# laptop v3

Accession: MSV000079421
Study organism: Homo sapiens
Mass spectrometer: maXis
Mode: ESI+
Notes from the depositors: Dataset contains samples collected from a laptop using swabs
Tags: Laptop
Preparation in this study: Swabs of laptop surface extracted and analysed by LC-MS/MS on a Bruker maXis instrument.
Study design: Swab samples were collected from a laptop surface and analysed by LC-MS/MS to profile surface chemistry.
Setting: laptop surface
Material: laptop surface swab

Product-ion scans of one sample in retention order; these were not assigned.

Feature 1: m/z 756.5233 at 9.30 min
185.1289 / 1; 226.9499 / 2; 265.9594 / 2; 284.9882 / 1
329.2445 / 2; 333.9518 / 1; 362.9155 / 1; 365.1397 / 2
430.9171 / 2; 498.9055 / 2; 578.4884 / 1; 585.3865 / 1
688.5196 / 1; 706.1419 / 1; 722.2437 / 1; 727.4922 / 2
727.5655 / 1; 739.3109 / 1; 739.5379 / 1; 744.5051 / 1
748.9663 / 1; 749.6577 / 1; 752.5519 / 2; 752.6366 / 1
753.5121 / 2; 754.1587 / 1; 754.4932 / 2; 754.5765 / 1
754.8826 / 1; 756.5229 / 100

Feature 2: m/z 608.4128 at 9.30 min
90.9732 / 16; 129.9089 / 13; 158.9715 / 17; 184.8882 / 13
197.9769 / 15; 200.9520 / 15; 203.0594 / 12; 208.1145 / 12
215.0912 / 13; 226.9454 / 56; 227.1395 / 12; 228.9563 / 11
271.1453 / 13; 299.1722 / 19; 300.0913 / 15; 337.1025 / 12
338.1219 / 17; 338.2792 / 13; 347.2096 / 14; 349.2250 / 14
356.9258 / 11; 365.1370 / 19; 395.3518 / 15; 589.3962 / 14
589.4493 / 17; 589.7294 / 12; 590.0916 / 16; 590.4056 / 13
604.9016 / 15; 605.3665 / 12; 605.4185 / 13; 606.4073 / 25
606.4510 / 23; 606.5364 / 11; 606.9037 / 24; 608.4155 / 100

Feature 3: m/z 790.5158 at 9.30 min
158.9649 / 18; 175.0377 / 10; 226.9554 / 15; 265.9567 / 10
281.9349 / 10; 326.7128 / 12; 333.9373 / 12; 362.9226 / 15
386.2203 / 10; 401.9332 / 13; 447.9057 / 10; 502.2923 / 11
555.0280 / 13; 574.4493 / 11; 623.3016 / 11; 718.9609 / 10
727.5601 / 11; 743.7348 / 11; 747.3944 / 12; 752.8570 / 14
756.0413 / 15; 756.3038 / 13; 756.5228 / 100; 756.7905 / 10
757.0214 / 66; 757.5262 / 53; 758.0293 / 13; 764.8589 / 15
770.1972 / 13; 786.5563 / 11; 786.5960 / 16; 787.5609 / 43
788.1772 / 13; 788.3729 / 13; 788.5598 / 45; 790.5213 / 12

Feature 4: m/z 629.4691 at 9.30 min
117.0528 / 10; 129.9859 / 11; 162.9393 / 11; 191.1786 / 11
203.0311 / 11; 205.0962 / 10; 226.9490 / 17; 244.2634 / 11
267.1555 / 13; 271.1486 / 9; 280.2446 / 10; 292.9894 / 13
306.1324 / 11; 317.1701 / 100; 318.1714 / 40; 319.2581 / 9
323.0247 / 10; 333.7302 / 11; 345.1917 / 19; 347.2146 / 32
348.2137 / 13; 376.2615 / 10; 418.2466 / 12; 474.3079 / 9
558.4919 / 10; 572.2781 / 11; 590.0674 / 11; 593.4729 / 11
626.5066 / 10; 627.4645 / 12; 629.4722 / 66

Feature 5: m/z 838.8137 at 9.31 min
140.9614 / 14; 154.1763 / 13; 191.0659 / 11; 226.9507 / 100
227.9528 / 13; 242.9350 / 11; 265.1377 / 11; 265.9618 / 17
294.8713 / 14; 294.9383 / 16; 354.1960 / 11; 362.9201 / 52
401.9324 / 18; 430.9102 / 78; 431.8975 / 14; 498.8991 / 22
504.0040 / 12; 566.8898 / 19; 634.8522 / 13; 642.4760 / 12
669.4468 / 13; 671.2385 / 13; 754.5931 / 13; 756.5303 / 24
757.0279 / 16; 766.6198 / 11; 787.4893 / 14; 817.1803 / 18
817.8426 / 13; 821.2070 / 11; 821.8937 / 11; 834.5266 / 13
835.5760 / 28; 836.0767 / 14; 836.5945 / 16; 836.9122 / 11

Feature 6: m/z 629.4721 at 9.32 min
95.1124 / 6; 139.0804 / 8; 155.0644 / 8; 158.9621 / 9
159.1180 / 8; 197.9719 / 7; 230.1168 / 9; 233.2009 / 9
269.2632 / 7; 273.1964 / 7; 303.1553 / 7; 312.1995 / 7
313.1313 / 8; 315.1485 / 8; 317.1095 / 6; 317.1717 / 100
318.1703 / 18; 319.9949 / 7; 331.1966 / 7; 345.1928 / 11
347.2167 / 19; 348.2223 / 8; 363.2054 / 7; 371.2610 / 7
375.1871 / 8; 375.2476 / 10; 407.2432 / 11; 418.2477 / 7
441.2896 / 7; 509.2555 / 7; 530.3816 / 7; 585.0031 / 7
626.5002 / 14; 627.4300 / 15; 627.4469 / 10; 629.4700 / 35

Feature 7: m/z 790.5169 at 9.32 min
129.9887 / 8; 166.8875 / 5; 226.9509 / 10; 243.9426 / 5
246.0449 / 4; 265.9519 / 5; 321.1698 / 4; 325.0875 / 4
395.0998 / 4; 427.1642 / 5; 430.9088 / 4; 447.1067 / 5
495.2978 / 4; 516.0496 / 4; 530.4641 / 4; 695.4838 / 4
706.1332 / 6; 723.4699 / 5; 727.0311 / 4; 749.5997 / 4
756.0651 / 6; 756.5248 / 54; 757.0261 / 100; 757.4655 / 5
757.5242 / 45; 758.0359 / 15; 758.1210 / 4; 759.5247 / 5
764.1956 / 5; 765.5485 / 5; 766.8420 / 4; 769.8019 / 5
787.5427 / 15; 788.0732 / 7; 788.5981 / 10; 788.8557 / 5

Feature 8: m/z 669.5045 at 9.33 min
158.9598 / 15; 165.0763 / 12; 191.0554 / 12; 191.1791 / 11
197.9693 / 12; 226.9535 / 25; 227.1761 / 11; 239.1212 / 77
247.1253 / 10; 261.1418 / 11; 265.9606 / 10; 305.1077 / 11
311.2821 / 12; 312.3045 / 10; 345.2093 / 11; 407.6646 / 10
409.2803 / 12; 413.2524 / 11; 416.1924 / 11; 466.8251 / 14
486.9733 / 10; 531.3438 / 11; 596.9073 / 12; 599.9446 / 10
601.5140 / 12; 647.7910 / 12; 652.4454 / 10; 666.6782 / 13
666.7873 / 30; 667.1205 / 55; 667.4587 / 43; 667.5422 / 29
669.5031 / 100

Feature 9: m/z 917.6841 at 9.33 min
145.8240 / 24; 158.9606 / 27; 209.0714 / 17; 226.9495 / 78
239.9755 / 18; 240.9715 / 18; 247.9325 / 17; 281.1315 / 19
327.2134 / 17; 341.0690 / 19; 351.1998 / 23; 362.9198 / 17
365.1326 / 20; 434.8718 / 18; 469.9155 / 23; 486.2978 / 18
547.2613 / 17; 595.3652 / 23; 629.3896 / 22; 631.4116 / 41
633.4138 / 20; 771.5463 / 17; 803.5712 / 17; 811.6125 / 17
822.5431 / 17; 836.0632 / 17; 876.5841 / 17; 882.1448 / 27
885.6625 / 21; 899.6002 / 18; 900.9606 / 20; 913.6813 / 19
914.6463 / 45; 915.6541 / 27; 915.6722 / 30; 917.6791 / 100

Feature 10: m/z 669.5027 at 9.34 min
119.0714 / 8; 129.9865 / 15; 157.1044 / 8; 158.9627 / 15
190.1060 / 8; 226.9512 / 28; 237.1535 / 12; 239.1232 / 39
240.1223 / 21; 265.9631 / 12; 284.2582 / 9; 289.1403 / 8
311.2891 / 26; 323.2479 / 9; 325.2029 / 10; 385.2424 / 14
387.2819 / 9; 389.2254 / 13; 421.2552 / 9; 577.2913 / 9
596.9056 / 8; 621.4739 / 8; 625.4933 / 9; 647.4369 / 8
647.7695 / 11; 666.1252 / 9; 666.4614 / 12; 666.7896 / 39
667.1204 / 33; 667.4643 / 19; 667.5379 / 21; 667.7990 / 15
667.9711 / 17; 669.5002 / 100

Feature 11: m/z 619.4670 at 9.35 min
49.9780 / 17; 197.2148 / 16; 209.1096 / 25; 226.9510 / 19
228.8160 / 18; 249.1400 / 18; 255.1233 / 19; 263.1551 / 17
265.9698 / 16; 266.8903 / 18; 279.2382 / 20; 282.9455 / 18
320.2304 / 18; 323.3409 / 18; 350.0149 / 19; 362.9371 / 16
363.7104 / 19; 365.1909 / 17; 401.9415 / 16; 414.2726 / 15
416.9279 / 16; 465.6796 / 21; 498.8812 / 16; 515.3733 / 20
543.3665 / 16; 573.3896 / 15; 584.3937 / 17; 585.4036 / 19
587.4117 / 19; 589.4231 / 15; 599.0111 / 16; 615.9318 / 22
616.5463 / 27; 617.4233 / 49; 617.4705 / 100; 617.5731 / 18

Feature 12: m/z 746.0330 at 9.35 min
173.1523 / 46; 185.1339 / 29; 197.0714 / 15; 200.9604 / 22
205.0032 / 16; 214.1615 / 30; 226.9550 / 37; 265.9598 / 35
271.0516 / 16; 311.9297 / 18; 337.1066 / 30; 340.2660 / 16
372.2526 / 18; 373.0763 / 16; 428.3249 / 18; 447.8985 / 19
485.3557 / 20; 487.2957 / 21; 512.3396 / 18; 627.4568 / 16
652.1066 / 18; 670.4845 / 16; 690.4496 / 16; 706.1241 / 16
709.3629 / 16; 709.9558 / 16; 710.9922 / 16; 717.4990 / 19
740.2283 / 32; 742.0011 / 23; 742.4916 / 16; 742.5381 / 37
743.5400 / 100; 744.0430 / 26; 744.1879 / 28; 744.2330 / 17
